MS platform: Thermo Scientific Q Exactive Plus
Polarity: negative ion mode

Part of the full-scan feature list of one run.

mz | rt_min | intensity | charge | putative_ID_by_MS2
158.9788 | 0.66 | 4.4e7 | 1 |
272.9594 | 0.66 | 3.8e7 | 1 |
386.9399 | 0.66 | 1.1e7 | 1 |
130.9838 | 0.66 | 3.9e6 | 1 |
500.9205 | 0.66 | 3.6e6 | - |
114.9888 | 0.66 | 3.3e6 | 1 |
502.9184 | 0.66 | 2.3e6 | 1 |
289.9496 | 0.66 | 2.1e6 | 1 |
501.9217 | 0.66 | 2.1e6 | - |
288.9370 | 0.66 | 1.7e6 | 1 |
244.9644 | 0.66 | 1.6e6 | 1 |
472.9254 | 0.66 | 1.2e6 | - |
402.9175 | 0.66 | 1.1e6 | 1 |
174.9564 | 0.67 | 1.9e6 | 1 |
259.0791 | 0.68 | 9.2e6 | - |
145.0985 | 0.70 | 3.2e7 | 1 |
161.0935 | 0.70 | 3.7e6 | - |
246.1465 | 0.70 | 3.7e6 | - | C10H20N3O4-
307.1518 | 0.70 | 3.5e6 | 1 |
202.1202 | 0.70 | 2.3e6 | - | C8H16N3O3-
349.1624 | 0.70 | 2.1e6 | - | C14H25N2O8-
274.1415 | 0.70 | 2.1e6 | - |
260.1258 | 0.70 | 2.0e6 | - |
211.0842 | 0.70 | 1.9e6 | - |
216.1358 | 0.70 | 1.8e6 | - |
277.1411 | 0.70 | 1.8e6 | - |
154.0625 | 0.71 | 2.8e7 | 1 |
131.0828 | 0.71 | 4.2e6 | - |
213.0862 | 0.71 | 2.7e6 | - |
306.9997 | 0.71 | 1.8e6 | - |
96.9603 | 0.72 | 1.5e7 | - |
229.0601 | 0.72 | 1.5e7 | 1 |
238.0241 | 0.72 | 5.1e6 | - |
112.9858 | 0.72 | 5.0e6 | - |
396.9831 | 0.72 | 3.1e6 | - |
215.0445 | 0.72 | 2.4e6 | - |
173.1048 | 0.72 | 1.5e6 | - | C6H13N4O2-
180.9220 | 0.72 | 1.4e6 | - |
128.9598 | 0.74 | 6.2e7 | 1 |
296.8828 | 0.74 | 2.3e7 | - |
380.8444 | 0.74 | 1.8e7 | - |
212.9214 | 0.74 | 8.3e6 | - |
298.8809 | 0.74 | 4.6e6 | - |
236.0782 | 0.74 | 1.5e6 | 1 |
96.9697 | 0.75 | 9.6e6 | - |
180.9315 | 0.75 | 4.0e6 | - |
263.0979 | 0.75 | 3.8e6 | - | C12H15N4OS-
145.0622 | 0.76 | 2.5e7 | - |
184.0620 | 0.76 | 7.6e6 | - | C8H10NO4-
131.0465 | 0.76 | 4.9e6 | - |
232.9030 | 0.76 | 1.9e6 | - |
250.0939 | 0.76 | 1.8e6 | - |
127.0516 | 0.76 | 1.2e6 | - |
132.0304 | 0.78 | 1.6e8 | 1 | C4H6NO4-
174.0888 | 0.78 | 3.6e7 | 1 |
118.0512 | 0.78 | 2.9e7 | 1 |
298.1149 | 0.78 | 1.7e7 | - | C10H20NO9-
88.0406 | 0.78 | 1.4e7 | - |
281.9792 | 0.78 | 5.9e6 | - |
272.0660 | 0.78 | 5.5e6 | - |
210.0656 | 0.78 | 4.5e6 | - |
317.0399 | 0.78 | 3.7e6 | - |
284.0993 | 0.78 | 3.2e6 | - |
194.9470 | 0.78 | 2.8e6 | - |
189.0522 | 0.78 | 2.2e6 | - |
230.0077 | 0.78 | 2.2e6 | - |
124.0076 | 0.78 | 1.9e6 | - |
205.0835 | 0.78 | 1.8e6 | - |
349.1848 | 0.78 | 1.5e6 | - |
248.0216 | 0.78 | 1.4e6 | - |
170.9025 | 0.78 | 1.3e6 | - |
146.0461 | 0.79 | 3.2e8 | 1 | C5H8NO4-
215.0333 | 0.79 | 1.5e8 | 1 |
128.0356 | 0.79 | 2.5e7 | - |
102.0562 | 0.79 | 2.4e7 | - |
377.0864 | 0.79 | 1.1e7 | 1 |
233.0784 | 0.79 | 7.6e6 | - |
488.1631 | 0.79 | 7.5e6 | 1 | C17H30NO15-
326.1099 | 0.79 | 7.4e6 | 1 | C11H20NO10-
244.0233 | 0.79 | 5.3e6 | - |
176.0569 | 0.79 | 5.1e6 | - |
331.0556 | 0.79 | 4.5e6 | - |
439.0872 | 0.79 | 3.8e6 | - |
219.9789 | 0.79 | 3.7e6 | - |
295.9949 | 0.79 | 3.7e6 | - |
175.0728 | 0.79 | 3.5e6 | - |
354.1525 | 0.79 | 3.5e6 | 1 |
253.0572 | 0.79 | 3.2e6 | - |
155.0023 | 0.79 | 3.2e6 | - |
260.0894 | 0.79 | 3.0e6 | - |
208.9627 | 0.79 | 2.6e6 | - |
258.0390 | 0.79 | 2.4e6 | - |
246.9185 | 0.79 | 1.6e6 | - |
246.1101 | 0.79 | 1.6e6 | - |
312.0944 | 0.79 | 1.6e6 | - |
158.0462 | 0.79 | 1.6e6 | - |
259.0135 | 0.79 | 1.3e6 | - |
184.9182 | 0.79 | 1.3e6 | - |
222.9784 | 0.79 | 1.3e6 | - |
294.0837 | 0.79 | 1.1e6 | - |
328.9687 | 0.79 | 1.1e6 | - |
193.0357 | 0.80 | 1.2e8 | 1 | C6H9O7-
179.0565 | 0.80 | 4.0e7 | 1 |
291.0493 | 0.80 | 3.5e7 | 1 | C7H16O10P-
225.0621 | 0.80 | 3.4e7 | 1 |
277.0336 | 0.80 | 1.2e7 | 1 |
203.0679 | 0.80 | 1.1e7 | - |
165.0408 | 0.80 | 1.1e7 | - | C5H9O6-
387.1153 | 0.80 | 6.9e6 | 1 |
453.1024 | 0.80 | 5.9e6 | 1 |
113.0246 | 0.80 | 5.7e6 | - |
245.0438 | 0.80 | 5.3e6 | - |
190.0726 | 0.80 | 4.1e6 | - |
219.0990 | 0.80 | 3.8e6 | - |
274.1052 | 0.80 | 3.5e6 | - |
264.0731 | 0.80 | 3.3e6 | - |
101.0245 | 0.80 | 2.9e6 | - |
341.1097 | 0.80 | 2.8e6 | - |
197.0129 | 0.80 | 2.5e6 | - |
227.0237 | 0.80 | 2.2e6 | - |
218.0675 | 0.80 | 2.2e6 | - |
143.0353 | 0.80 | 1.9e6 | - |
535.1527 | 0.80 | 1.9e6 | - |
373.0996 | 0.80 | 1.8e6 | - |
182.9973 | 0.80 | 1.8e6 | - |
87.0086 | 0.80 | 1.7e6 | - |
378.0453 | 0.80 | 1.5e6 | - |
321.0599 | 0.80 | 1.5e6 | - |
278.0888 | 0.80 | 1.4e6 | - |
88.9882 | 0.80 | 1.4e6 | - |
247.0409 | 0.80 | 1.4e6 | - |
342.9845 | 0.80 | 1.4e6 | - |
487.1313 | 0.80 | 1.4e6 | - |
248.0782 | 0.80 | 1.3e6 | - |
256.0600 | 0.81 | 3.1e7 | - |
308.0994 | 0.81 | 2.4e7 | 1 | C11H18NO9-
139.0073 | 0.81 | 1.7e7 | - |
195.0515 | 0.81 | 1.5e7 | 1 |
258.0570 | 0.81 | 9.9e6 | 1 |
367.1366 | 0.81 | 7.6e6 | - |
89.0246 | 0.81 | 6.9e6 | 1 |
247.0942 | 0.81 | 4.8e6 | - |
185.0226 | 0.81 | 4.5e6 | - |
414.1262 | 0.81 | 4.5e6 | - |
159.0779 | 0.81 | 4.0e6 | - |
351.0577 | 0.81 | 3.8e6 | - |
339.1416 | 0.81 | 3.0e6 | - |
131.0353 | 0.81 | 2.7e6 | - |
325.1259 | 0.81 | 2.4e6 | - |
356.1207 | 0.81 | 2.0e6 | - |
160.0619 | 0.81 | 1.8e6 | - |
223.0464 | 0.81 | 1.6e6 | - |
265.0572 | 0.81 | 1.5e6 | - |
187.0197 | 0.81 | 1.4e6 | - |
283.0790 | 0.83 | 3.0e7 | - |
266.0889 | 0.83 | 1.4e7 | 1 | C9H16NO8-
275.0893 | 0.83 | 7.8e6 | 1 | C10H15N2O7-
149.0458 | 0.83 | 6.7e6 | - |
217.0835 | 0.83 | 6.2e6 | - |
119.0352 | 0.83 | 5.8e6 | - |
220.0832 | 0.83 | 5.8e6 | 1 | C8H14NO6-
332.0760 | 0.83 | 5.3e6 | - |
242.0524 | 0.83 | 4.1e6 | - |
318.0602 | 0.83 | 4.1e6 | - |
140.9867 | 0.83 | 3.3e6 | - |
353.1209 | 0.83 | 2.9e6 | - |
191.0567 | 0.83 | 2.7e6 | - |
216.0883 | 0.83 | 2.6e6 | - |
237.0621 | 0.83 | 2.0e6 | - |
428.1418 | 0.83 | 1.9e6 | - |
204.0518 | 0.83 | 1.3e6 | - |
398.1313 | 0.83 | 1.3e6 | - |
396.1156 | 0.83 | 1.1e6 | - |
355.0892 | 0.83 | 1.0e6 | - |
235.0466 | 0.84 | 9.9e6 | 1 | C8H11O8-
177.0409 | 0.84 | 6.4e6 | 1 |
207.0515 | 0.84 | 4.7e6 | 1 |
209.0672 | 0.84 | 2.0e6 | - |
357.1048 | 0.84 | 1.7e6 | - |
163.0253 | 0.84 | 1.2e6 | - |
229.0835 | 0.84 | 1.2e6 | - |
133.0145 | 0.85 | 2.4e8 | 1 | C4H5O5-
151.0265 | 0.85 | 4.6e7 | 1 |
111.0202 | 0.85 | 2.3e7 | 1 |
155.0102 | 0.85 | 1.7e7 | 1 | C5H3N2O4-
115.0039 | 0.85 | 1.6e7 | - |
135.0311 | 0.85 | 1.4e7 | 1 | C4H7O5-
202.0727 | 0.85 | 1.2e7 | 1 | C8H12NO5-
174.0412 | 0.85 | 9.2e6 | 1 |
180.0671 | 0.85 | 8.5e6 | - |
290.0889 | 0.85 | 6.5e6 | - |
191.0203 | 0.85 | 5.5e6 | 1 |
292.1045 | 0.85 | 4.8e6 | 1 | C11H18NO8-
245.1148 | 0.85 | 4.6e6 | - |
205.0359 | 0.85 | 4.1e6 | 1 | C7H9O7-
172.0620 | 0.85 | 4.1e6 | - |
147.0303 | 0.85 | 4.0e6 | - |
243.0628 | 0.85 | 3.8e6 | - |
148.0441 | 0.85 | 3.6e6 | - |
251.0781 | 0.85 | 3.1e6 | - | C10H11N4O4-
